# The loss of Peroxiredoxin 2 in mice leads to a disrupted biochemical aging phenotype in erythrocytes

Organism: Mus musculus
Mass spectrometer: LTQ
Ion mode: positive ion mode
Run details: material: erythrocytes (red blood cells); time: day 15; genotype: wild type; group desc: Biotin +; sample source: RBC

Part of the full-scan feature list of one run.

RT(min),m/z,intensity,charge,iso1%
1.13,304.0,1.1e5,-,-
1.14,150.1,5.0e5,-,-
1.14,151.2,1.6e5,-,-
1.16,308.1,1.1e7,1,14
1.16,614.7,8.1e5,1,28
1.16,922.7,8.5e4,1,53
1.17,123.1,2.3e5,-,-
1.18,137.1,4.1e5,-,-
1.24,664.0,2.3e6,1,24
1.24,332.7,1.6e5,-,-
1.26,262.1,1.8e5,1,15
1.26,383.1,7.6e4,1,18
1.26,202.1,1.2e5,-,-
1.30,360.1,2.8e5,1,19
1.30,129.1,7.7e4,-,-
1.31,124.0,1.2e6,1,5
1.31,290.1,5.2e5,1,13
1.31,138.3,7.5e4,-,-
1.31,107.1,7.9e5,1,5
1.31,138.9,3.9e5,1,8
1.31,147.1,8.4e4,-,-
1.32,130.1,8.5e4,-,-
1.34,371.0,9.0e4,1,15
1.35,307.2,1.6e7,1,14
1.35,186.1,8.7e6,1,11
1.35,613.2,6.2e6,1,29
1.35,185.2,4.6e5,-,-
1.41,148.1,8.6e4,-,-
1.46,132.1,8.9e4,-,-
1.50,138.2,1.0e5,-,-
1.50,135.1,3.6e7,1,7
1.50,268.9,1.0e6,1,6
1.50,268.2,2.3e5,-,-
1.51,529.0,8.9e4,1,30
1.52,132.2,3.1e5,-,-
1.55,126.1,1.1e5,-,-
1.61,169.1,1.1e5,-,-
1.63,152.1,9.9e4,-,-
1.66,168.1,1.1e5,-,-
1.67,100.1,1.2e5,1,15
1.86,174.1,2.2e7,1,9
1.86,347.1,5.5e5,1,23
1.86,172.3,1.2e5,-,-
1.86,173.4,1.8e6,-,-
1.86,346.1,1.6e5,-,-
1.86,330.1,9.9e4,1,24
1.88,166.1,1.4e5,-,-
1.95,195.9,1.1e5,-,-
1.99,212.0,1.3e5,-,-
2.04,220.1,1.7e5,1,13
2.12,152.1,7.9e4,-,-
2.22,210.1,1.6e7,1,13
2.22,419.0,1.1e6,1,25
2.22,418.2,2.0e5,-,-
2.23,209.2,1.2e6,-,-
2.24,298.1,8.8e4,1,18
2.26,316.2,7.5e4,1,19
2.30,130.2,9.2e5,1,10
2.30,240.1,7.6e4,1,18
2.40,445.1,9.8e4,1,23
2.45,445.1,8.8e4,1,20
2.49,114.1,2.6e5,1,12
2.50,124.1,7.8e4,-,-
2.57,197.0,2.8e5,-,-
2.57,198.1,8.9e4,-,-
2.60,169.1,1.1e6,-,-
2.60,170.1,2.8e5,1,18
2.60,168.2,2.0e5,-,-
2.60,191.1,1.8e5,-,-
2.60,187.1,1.5e5,-,-
2.62,185.1,1.1e7,1,10
2.62,201.9,2.6e6,1,9
2.62,207.1,5.1e5,1,12
2.62,385.4,3.7e5,1,7
2.62,367.3,9.1e4,-,-
2.63,368.8,2.4e6,1,18
2.63,201.3,3.8e5,-,-
2.63,390.9,3.7e5,1,22
2.63,390.2,1.2e5,-,-
2.63,457.1,1.1e5,-,-
2.63,605.9,7.6e4,1,44
2.68,344.1,7.7e4,1,14
2.68,124.1,7.6e4,-,-
2.74,200.1,4.2e7,1,11
2.74,202.0,1.3e7,1,10
2.74,398.7,6.9e5,-,-
2.74,400.8,4.4e5,1,25
2.74,593.7,1.7e5,1,35
2.75,398.0,1.5e5,-,-
2.85,388.2,8.8e4,1,20
2.95,244.0,1.1e7,1,16
2.95,246.0,9.4e6,1,11
2.95,488.6,2.1e5,-,-
2.95,490.6,1.4e5,1,9
2.95,486.6,1.2e5,-,-
2.95,637.6,8.6e4,-,-
2.95,639.7,8.3e4,1,28
2.99,197.1,2.1e5,-,-
2.99,196.0,1.9e5,-,-
2.99,432.2,8.0e4,1,23
3.09,182.2,7.5e4,-,-
3.10,299.1,8.3e5,1,17
3.17,234.0,7.7e6,1,10
3.17,454.9,7.1e5,1,18
3.17,239.1,5.3e5,1,13
3.17,276.0,8.2e4,1,24
3.18,217.1,2.1e6,1,12
3.18,449.5,2.2e5,1,22
3.25,442.0,1.4e5,1,40
3.26,327.1,3.1e5,1,18
3.40,173.0,1.2e5,-,-
3.41,151.1,2.0e6,1,18
3.41,150.2,1.9e5,-,-
3.54,446.9,7.9e4,-,-
3.55,182.2,1.9e6,1,16
3.55,204.1,5.4e5,1,14
3.55,360.8,1.4e5,-,-
3.55,417.3,1.1e5,1,39
3.55,383.9,8.6e4,1,18
3.56,197.9,1.7e7,1,24
3.56,181.1,6.5e6,-,-
3.56,203.1,1.8e6,-,-
3.56,180.2,8.9e5,-,-
3.56,135.1,7.4e5,-,-
3.56,377.6,2.6e5,1,36
3.56,136.2,1.7e5,1,15
3.56,382.9,1.5e5,-,-
3.56,579.1,1.3e5,1,47
3.56,445.9,1.3e5,-,-
3.56,594.8,8.9e4,1,52
3.56,376.5,7.9e4,-,-
3.56,202.1,2.1e5,-,-
3.56,179.3,1.2e5,-,-
3.56,444.9,8.3e4,-,-
3.56,423.2,7.5e4,-,-
3.57,464.0,1.1e5,1,33
3.64,173.0,1.6e5,-,-
3.64,190.0,8.7e4,-,-
3.65,464.0,9.8e4,1,21
3.77,316.0,1.1e5,1,21
3.79,150.1,2.5e5,-,-
3.91,361.1,1.9e5,1,21
3.92,206.1,8.3e4,-,-
3.93,288.2,2.8e5,1,20
4.18,212.0,1.8e6,1,26
4.18,195.1,3.4e5,-,-
4.18,195.9,1.5e5,-,-
4.18,217.1,1.2e5,-,-
4.21,278.2,1.2e7,1,20
4.21,590.9,1.1e5,1,41
4.44,394.5,7.6e4,-,-
4.46,426.1,7.7e4,1,22
4.57,227.0,3.4e5,1,21
4.58,226.0,1.2e6,-,-
4.58,209.1,1.7e5,-,-
4.58,231.1,1.1e5,-,-
4.58,268.0,8.9e4,-,-
4.58,316.2,1.4e5,1,23
4.59,390.0,2.0e5,-,-
4.59,389.0,1.6e5,-,-
4.59,391.0,1.0e5,1,28
4.60,514.1,1.2e5,1,31
4.60,394.4,9.2e4,-,-
4.62,330.9,4.9e5,-,-
4.62,331.9,2.8e5,-,-
4.62,314.1,2.6e5,-,-
4.62,332.9,1.2e5,1,36
4.62,315.1,1.1e5,-,-
4.63,330.1,1.7e5,-,-
4.63,336.2,1.4e5,-,-
4.63,268.2,1.3e5,-,-
4.63,269.2,8.0e4,-,-
4.65,615.2,4.8e5,1,36
4.68,223.0,3.1e5,1,20
4.72,576.4,8.2e4,-,-
4.73,585.4,1.5e5,1,36
4.73,440.1,8.1e4,-,-
4.73,594.2,2.0e5,1,53
4.73,738.2,1.1e5,1,32
4.74,603.0,2.0e5,1,60
4.74,484.2,9.0e4,1,24
4.74,749.2,8.3e4,1,54
4.75,611.8,2.3e5,1,63
4.75,760.2,9.3e4,-,-
4.75,620.6,3.1e5,1,54
4.75,771.3,1.0e5,1,52
4.76,629.4,3.1e5,1,55
4.76,626.0,7.4e4,-,-
4.77,793.3,1.6e5,-,-
4.77,527.8,9.2e4,-,-
4.77,634.7,7.9e4,1,46
4.77,647.1,3.6e5,1,40
4.77,638.2,3.0e5,1,60
4.77,804.2,1.3e5,-,-
4.77,643.7,1.2e5,-,-
4.77,805.3,1.1e5,-,-
4.77,652.6,1.0e5,-,-
4.78,655.8,4.4e5,1,41
4.78,550.4,2.1e5,1,24
4.78,815.3,1.5e5,1,57
